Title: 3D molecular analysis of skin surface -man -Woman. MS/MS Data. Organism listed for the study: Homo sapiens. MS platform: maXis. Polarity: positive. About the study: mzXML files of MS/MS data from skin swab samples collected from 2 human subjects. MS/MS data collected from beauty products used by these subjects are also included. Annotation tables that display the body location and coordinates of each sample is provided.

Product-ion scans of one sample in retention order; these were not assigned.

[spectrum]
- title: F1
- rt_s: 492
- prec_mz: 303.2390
       m/e   Int. [%]
---------------------
  172.0968         16
  229.0270         16
  229.1535         24
  231.0823         20
  245.0655         26
  247.1976         28
  262.1361         18
  263.1164         32
  263.7235         16
  281.2077         21
  300.9869         13
  301.0618         61
  301.0854         26
  301.1265        100
  301.2044         20

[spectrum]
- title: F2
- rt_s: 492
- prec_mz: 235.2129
       m/e   Int. [%]
---------------------
   95.0837         25
  105.0682         19
  109.1030         21
  121.0987         17
  123.1150         11
  133.1015         19
  135.1137         32
  136.1165         20
  147.1174         23
  149.1356         17
  151.0077          8
  160.1299         12
  161.1311         14
  189.1618         69
  190.1648         24
  191.1779        100
  192.1456          5
  192.1836         30
  203.1353         11
  208.1774         18
  217.1666         16
  217.1930         17
  225.1798          6
  233.1437         16

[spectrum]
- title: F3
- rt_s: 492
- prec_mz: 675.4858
       m/e   Int. [%]
---------------------
  119.9976         73
  128.9494         66
  134.0145         61
  161.0806         71
  177.0551         75
  195.0665         64
  200.9547         56
  258.9724         44
  267.2704         41
  283.2568         53
  287.1413         80
  336.9283         41
  362.9193         54
  381.2880         63
  388.2000         73
  406.9582         68
  417.9322         66
  469.9379         56
  472.9059         37
  473.9840         73
  493.0331         56
  537.1482         42
  585.4186         54
  629.4598         49
  630.4587         51
  631.4233         63
  637.4777         61
  641.2360         41
  641.3368         63
  663.1621        100
  664.3873         75
  673.4550         34
  673.5480         68

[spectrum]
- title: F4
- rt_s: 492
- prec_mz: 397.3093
       m/e   Int. [%]
---------------------
  149.0226         85
  226.9509         31
  240.0952         80
  266.0811         49
  327.1139         71
  354.1596         24
  354.2757         67
  358.3132         49
  370.3295         73
  377.2733         71
  378.7899         80
  378.8441         44
  389.3731         76
  395.2058        100
  395.2572         49

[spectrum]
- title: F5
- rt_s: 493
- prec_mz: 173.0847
       m/e   Int. [%]
---------------------
  121.0834        100
  141.9584         85
  142.1149         63

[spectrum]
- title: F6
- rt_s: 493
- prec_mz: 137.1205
       m/e   Int. [%]
---------------------
  106.0631         19
  107.0696         42
  120.0775         20
  121.0874        100
  122.0927         47
  122.1389          8
  122.9649         14

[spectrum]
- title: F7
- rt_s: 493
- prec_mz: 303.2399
       m/e   Int. [%]
---------------------
  193.1343         86
  229.0240         12
  229.1354         45
  233.8856         74
  259.1197         66
  264.1987         54
  291.0659         68
  301.0456         88
  301.0824         50
  301.1257        100
  301.2218         42

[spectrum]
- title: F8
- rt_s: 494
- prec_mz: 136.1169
       m/e   Int. [%]
---------------------
  106.0651         36
  107.0729         55
  117.0429         45
  118.0439         34
  118.0612         29
  120.0790         33
  121.0874        100
  122.0905         30
  134.0783         56

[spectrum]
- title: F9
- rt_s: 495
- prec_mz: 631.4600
       m/e   Int. [%]
---------------------
  135.0021         39
  158.9611         38
  179.0597         48
  226.9538         41
  310.3059         31
  318.1467         38
  323.3459         31
  358.9876         31
  360.8978         11
  362.9213         76
  386.9894         55
  406.9449         41
  430.9147        100
  492.9578         49
  498.8990         29
  513.2819         31
  514.7887         30
  540.8898         25
  563.3448         25
  585.4338         39
  586.4298         34
  606.8275         41
  607.0236         11
  625.8156         16
  628.3119         18
  628.4216         12
  628.9105         42
  629.4895         38

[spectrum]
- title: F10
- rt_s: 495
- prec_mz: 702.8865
       m/e   Int. [%]
---------------------
  141.9584         23
  226.9514        100
  227.9682         24
  252.8734         22
  284.2589         23
  362.9267         30
  430.9119         50
  544.3244         37
  566.8839         39
  566.8990         80
  567.9162         22
  568.9219         25
  634.8677         22
  660.5051         24
  663.9717         34
  673.4290         25
  676.5410         29
  682.5527         31
  683.1194         40
  695.5530         35
  698.4106         42
  700.3577         23
  700.4208         27

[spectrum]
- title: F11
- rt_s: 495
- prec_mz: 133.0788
       m/e   Int. [%]
---------------------
   93.0534          5
  106.0630          6
  107.0716          7
  115.9647          4
  116.0461          5
  118.0525          8
  121.0844          6
  124.0728          5
  130.9523          5
  133.0756        100

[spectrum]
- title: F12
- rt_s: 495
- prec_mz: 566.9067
       m/e   Int. [%]
---------------------
   91.9797         40
   95.0875         50
  122.0069         50
  181.0836         58
  184.8842         26
  226.9531         95
  264.9268         23
  294.9383         21
  299.3011         35
  335.2975         30
  362.9306         88
  415.2475         38
  425.3641         11
  430.9167        100
  436.9822         39
  498.1669         41
  498.8999         53
  501.0800         30
  529.3185         32
  561.1556         21
  563.4959         25
  563.7416         37
  564.3087         19
  564.3890         31
  565.3774         31

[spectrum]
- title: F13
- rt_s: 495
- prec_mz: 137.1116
       m/e   Int. [%]
---------------------
  106.0589         26
  107.0737         25
  121.0860        100
  122.0816         25
  137.1098         47

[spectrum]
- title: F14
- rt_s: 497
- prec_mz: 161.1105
       m/e   Int. [%]
---------------------
  115.9689         22
  120.0760         31
  135.0945         20
  145.0755         40
  146.0939         21
  146.1664          4
  147.0844         25
  148.0996         30
  159.1568         18
  161.1073        100

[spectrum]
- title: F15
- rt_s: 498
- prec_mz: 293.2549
       m/e   Int. [%]
---------------------
  100.0719         28
  140.1033         32
  149.0237         38
  158.1142         24
  160.1358        100
  175.0379         33
  189.9836         26
  203.7595         26
  226.9523         85
  270.9750         11
  273.2129         82
  275.1541         21
  291.1403         28
  291.2259         33

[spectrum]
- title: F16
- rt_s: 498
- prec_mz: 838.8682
       m/e   Int. [%]
---------------------
  226.9506        100
  290.0989         22
  303.9419         32
  311.2844         26
  352.8872         25
  362.9347         24
  364.9003         32
  430.8992         40
  458.8618         22
  459.8640         22
  480.8484         22
  500.9461         23
  505.1725         29
  642.8638         28
  664.3251         34
  699.1361         24
  702.8696         40
  704.8720         22
  768.5261         27
  770.4304         29
  771.1099         27
  771.4801         22
  772.4808         25
  774.5062         42
  792.9608         24
  794.7772         31
  796.6856         30
  796.7474         34
  806.3523         40
  814.8216         35
  822.3134         34
  834.2245         27
  835.3973         42
  836.3177         30
  836.5184         36
  837.1466         40

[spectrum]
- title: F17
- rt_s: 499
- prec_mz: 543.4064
       m/e   Int. [%]
---------------------
  144.0952         19
  181.0835         70
  200.9516         54
  221.1459         72
  258.1946         44
  265.9575         54
  266.9742         59
  270.9773        100
  271.9782         53
  272.0865         17
  294.8629         42
  298.8397         68
  320.8637         31
  336.9243         44
  337.8599         42
  338.8408         54
  394.8573         36
  403.8557         31
  404.9133         84
  405.0642         42
  479.3572         56
  507.2990         70
  507.8055         51
  515.3483         25
  518.5966         56
  524.0074         75
  524.3263         44
  540.3851         20
  541.2921         35
  541.3544         70
  541.3986         40

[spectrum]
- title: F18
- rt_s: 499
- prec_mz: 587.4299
       m/e   Int. [%]
---------------------
  379.8862         55
  384.2110         82
  435.9385         84
  462.0982         61
  476.8599         55
  516.9531         41
  562.9525         67
  565.9638         80
  581.9567         25
  584.2968         49
  584.3496         69
  584.4073         75
  585.0906         25
  585.3585         82
  585.4805        100
  585.8176         27

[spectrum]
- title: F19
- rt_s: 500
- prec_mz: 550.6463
       m/e   Int. [%]
---------------------
  128.9538         59
  135.0066         88
  209.0077         73
  296.3271         74
  297.2733         47
  298.3550         80
  299.3524         61
  303.1687         74
  306.8871         98
  361.3096         82
  387.9212         84
  395.1104         61
  404.1396         78
  413.2749         59
  430.9137         65
  435.2367         63
  485.9361         71
  500.8659         37
  524.3218        100
  524.6681         86
  527.9913         61
  546.4894         35
  546.6522         37
  548.1559         20
  548.8410         78

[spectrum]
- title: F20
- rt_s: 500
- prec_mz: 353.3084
       m/e   Int. [%]
---------------------
  131.0889         30
  153.1694         30
  226.9447         21
  277.2440         25
  295.2765         13
  312.1837         24
  313.2901         57
  314.2932         24
  331.3026        100
  332.3116         26
  332.3634         43
  333.3036         32
  337.1654         25
  350.1824         28
  351.1810         19
  351.2108         12
  351.2847         25

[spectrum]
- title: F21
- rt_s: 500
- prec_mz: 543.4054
       m/e   Int. [%]
---------------------
  137.0046         64
  182.8953         57
  185.8918         34
  270.9739         93
  338.9579         43
  403.2719         63
  428.8590         39
  459.2666         50
  473.1302         55
  473.2817         36
  483.2596         68
  495.8640         64
  497.3806         61
  507.2988         71
  507.7964         21
  512.3351         79
  522.1960         14
  524.3353        100
  527.9729         23
  540.8569         59
  541.1392         36
  541.3055         48
  541.8383         63

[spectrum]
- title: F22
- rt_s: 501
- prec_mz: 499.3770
       m/e   Int. [%]
---------------------
  120.9475         20
  158.9585         25
  159.9686         31
  160.9288         13
  184.8867         20
  226.9509        100
  227.0615         14
  228.9544         36
  292.9662         20
  294.9346         26
  319.8700         20
  329.2329         20
  346.9058         22
  362.9392         31
  366.7040          7
  367.1881          6
  420.9063         24
  430.3313         26
  497.3539         14
  497.5581         15
  497.7001          7

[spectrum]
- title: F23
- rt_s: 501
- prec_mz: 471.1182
       m/e   Int. [%]
---------------------
  116.0503        100
  137.0046         81
  172.1174         56
  174.1124         68
  193.0041         72
  200.9459         62
  226.9518         53
  229.0779         60
  241.0973         43
  260.9772         54
  264.9297         44
  270.9749         43
  295.0098         53
  296.8651         43
  336.9351         47
  355.0096         19
  400.7943         41
  403.0602         50
  405.1842         74
  414.8093         46
  433.3084         63
  468.2925         90
  469.2171         46
  469.3579         53
  469.4111         47

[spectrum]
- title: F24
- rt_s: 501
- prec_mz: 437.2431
       m/e   Int. [%]
---------------------
  161.0627         82
  230.9942         45
  303.0959         75
  320.8678        100
  352.7898         68
  355.1933         25
  357.3491         61
  421.9070         87
  434.7593         79
  435.3195         64

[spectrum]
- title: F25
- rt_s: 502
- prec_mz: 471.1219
       m/e   Int. [%]
---------------------
  116.0550         34
  118.0587         28
  128.1370         50
  135.0041         21
  164.0790         22
  172.1164        100
  184.1540         18
  188.1038         29
  197.1531         32
  204.0888         26
  226.9414         22
  264.9295         29
  265.9608         25
  268.0257         29
  269.0064         31
  270.0256         18
  270.9809         23
  286.0369         42
  288.0010         25
  288.0344         18
  320.2256         17
  321.2162         19
  337.8521         25
  347.8660         24
  349.2516         24
  395.1613         16
  397.1613         24
  413.2622         21
  444.6766         24
  468.8202         31
  468.8719         35
  469.2726         25
  469.3904         22
  469.4494         28

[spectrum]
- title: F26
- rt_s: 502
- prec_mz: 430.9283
       m/e   Int. [%]
---------------------
  158.9683         22
  226.9496        100
  227.0673         20
  294.9459         17
  311.0944         18
  311.2874         16
  335.2021         16
  362.9270         59
  363.9236         10
  383.3607         13
  391.2354         10
  408.3099         15
  409.2794         20
  428.2992         22
  428.7226         20
  429.2460          9
  429.3186         21

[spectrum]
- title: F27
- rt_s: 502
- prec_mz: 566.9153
       m/e   Int. [%]
---------------------
  153.1618         20
  158.9626         19
  206.9929         26
  226.9521        100
  226.9953         28
  227.1003          6
  227.9497         18
  237.1923         14
  294.9380         13
  323.1163         24
  344.8738         24
  347.9068         15
  362.9288         86
  365.7973         10
  372.1112         14
  395.1850         13
  430.9089         35
  437.1768         22
  497.3712         11
  498.1969         13
  499.3568          9
  527.4330          7
  534.3972         12
  542.9685         27
  564.1231         22
  564.4587         11
  564.5391         11
  564.5864         19
  565.2059         18
  565.2863         15
  565.3667         11

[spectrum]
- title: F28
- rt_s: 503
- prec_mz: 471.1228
       m/e   Int. [%]
---------------------
  116.0488         83
  132.9886         30
  169.1048         35
  172.1187         82
  173.1079         46
  180.0403         35
  200.9497         31
  208.0705         41
  219.0937         41
  247.1717         44
  264.9260         46
  265.9603         90
  268.0283        100
  270.0188         39
  270.9749         43
  286.0357         98
  287.0325         32
  303.0191         53
  336.9199         35
  362.9257         33
  393.3199         45
  396.1544         50
  397.1525         68
  413.8163         35
  414.7234         38
  468.3017         41
  469.2870         36
  469.3948         74

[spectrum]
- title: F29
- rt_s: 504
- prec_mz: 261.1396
       m/e   Int. [%]
---------------------
  175.0612         53
  225.2687         51
  244.2461         57
  259.0752        100
  259.1163         76

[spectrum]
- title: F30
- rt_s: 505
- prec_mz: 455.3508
       m/e   Int. [%]
---------------------
  195.0548         98
  197.8230         80
  243.9353         84
  258.9332         75
  305.1774         73
  331.0617        100
  345.2358         56
  365.2455         73
  371.1674         76
  385.1703         84
  387.1997         67
  387.2389         58
  391.2982         87
  397.1531         53
  399.2535         80
  413.2723         67
  414.1847         58
  424.4770         96
  444.9407         53
  445.0834         18
  451.9861         51
  452.2991         98
  452.8071         67
  453.2094         53
  453.2766         82
  453.7815         84

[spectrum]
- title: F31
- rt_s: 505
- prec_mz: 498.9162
       m/e   Int. [%]
---------------------
   78.0123         16
  158.9707         19
  217.1014         15
  226.0997         22
  226.9534        100
  235.9954         14
  294.9273          9
  294.9546         13
  317.0749         13
  320.8560         15
  336.9272         19
  344.8625         14
  347.9808         20
  348.1628         24
  362.9269         71
  363.0129          7
  363.0698          6
  363.9289         26
  364.9680         17
  375.1225          9
  388.8577          6
  427.2034         21
  430.9141         11
  432.8480         10
  438.3839          5
  456.8342         11
  457.3787         17
  464.2727         18
  497.2289         19
  497.2641         16
  497.3482         26

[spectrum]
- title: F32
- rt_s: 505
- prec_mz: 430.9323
       m/e   Int. [%]
---------------------
  158.9672         32
  184.8906         30
  220.9325         13
  226.9507        100
  226.9733         26
  227.0072         27
  227.9435         36
  230.7610         12
  278.1354         25
  294.9458         23
  301.1275         23
  311.3013         44
  320.8738         26
  362.9290         54
  363.0774          5
  364.9299         10
  378.2351         24
  397.2284         24
  405.3678         19
  428.2975         11
  428.3459         22
  428.7264         23
  429.3260         23
  430.9376         27

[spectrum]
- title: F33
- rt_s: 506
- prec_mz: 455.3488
       m/e   Int. [%]
---------------------
  158.9633         79
  234.0372         80
  329.2505         68
  403.1915         68
  413.2702         41
  419.7391         54
  420.2447         21
  425.2974         52
  435.3854         32
  435.9503         77
  437.2183         61
  442.3341         71
  451.2674         45
  452.3163         36
  453.1503         73
  453.2308        100
  453.3542         87

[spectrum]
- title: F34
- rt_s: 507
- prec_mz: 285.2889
       m/e   Int. [%]
---------------------
   95.0815         46
  101.0555         36
  111.0758         44
  117.0878         58
  123.1124         24
  125.0942         35
  149.8724         11
  157.1172         47
  159.1490         45
  163.1449         35
  167.1492         46
  173.1494         45
  179.1764         38
  196.1764         33
  201.1843        100
  215.0511         40
  219.0644         52
  229.2221         50
  240.2265         45
  247.2438         74
  265.2566         47
  267.2437         61
  268.2628         44

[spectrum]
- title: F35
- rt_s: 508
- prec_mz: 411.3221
       m/e   Int. [%]
---------------------
  205.0935         78
  217.1015         52
  242.9202         74
  259.8113         30
  297.1287         26
  305.1671         91
  341.1738        100
  360.2433         50
  404.1390         46
  409.2632         96
  409.3035         76
  409.4162         80
  409.4887         83

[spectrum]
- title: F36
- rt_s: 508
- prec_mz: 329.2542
       m/e   Int. [%]
---------------------
  211.0519         30
  230.2204         42
  259.0774         45
  268.2758         26
  269.1863         37
  285.2756         69
  286.2857        100
  287.2788         48
  307.0923         50
  308.9012         29
  313.2459         29
  327.1310         17

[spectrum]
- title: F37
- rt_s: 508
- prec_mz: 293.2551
       m/e   Int. [%]
---------------------
  112.1121         17
  142.1264         18
  143.1245         24
  146.1132         16
  158.9623         21
  159.8576         24
  160.1325        100
  161.1344         24
  226.9489         20
  273.2188         36
  273.2986         18
  274.2303         32

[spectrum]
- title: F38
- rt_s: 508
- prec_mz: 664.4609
       m/e   Int. [%]
---------------------
  135.0018         53
  227.2082         39
  252.8791         31
  305.2436         36
  308.2266         44
  310.2806         44
  311.2874         83
  311.3120         40
  312.3098         48
  329.2343         38
  351.2476         58
  362.9183         31
  421.7635         33
  426.1062         33
  443.8293         46
  471.1019         54
  473.0950         37
  526.2682         31
  527.4146         47
  529.8668         38
  553.2775         30
  627.3830         38
  643.5793         45
  651.8031         71
  653.8571         70
  660.6467         38
  661.4534        100
  661.8748         40
  662.0437         43
  662.2126         39
  662.3048         30

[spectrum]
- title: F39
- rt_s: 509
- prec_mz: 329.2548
       m/e   Int. [%]
---------------------
  134.9971         76
  215.0890         65
  217.0428         67
  239.1236        100
  267.2858         74
  280.9933         29
  283.1889         76
  285.2957         86
  286.2712         82
  286.3149         65
  287.2820         33
  289.1501         82
  304.3299         63

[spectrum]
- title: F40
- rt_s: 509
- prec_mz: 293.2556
       m/e   Int. [%]
---------------------
   96.0794         12
  116.1037         11
  140.1077          8
  158.9646         12
  160.1330        100
  161.1407         10
  161.9854          5
  162.1400         13
  166.0269          5
  273.2155         12
  274.2197         14
  291.1498          8
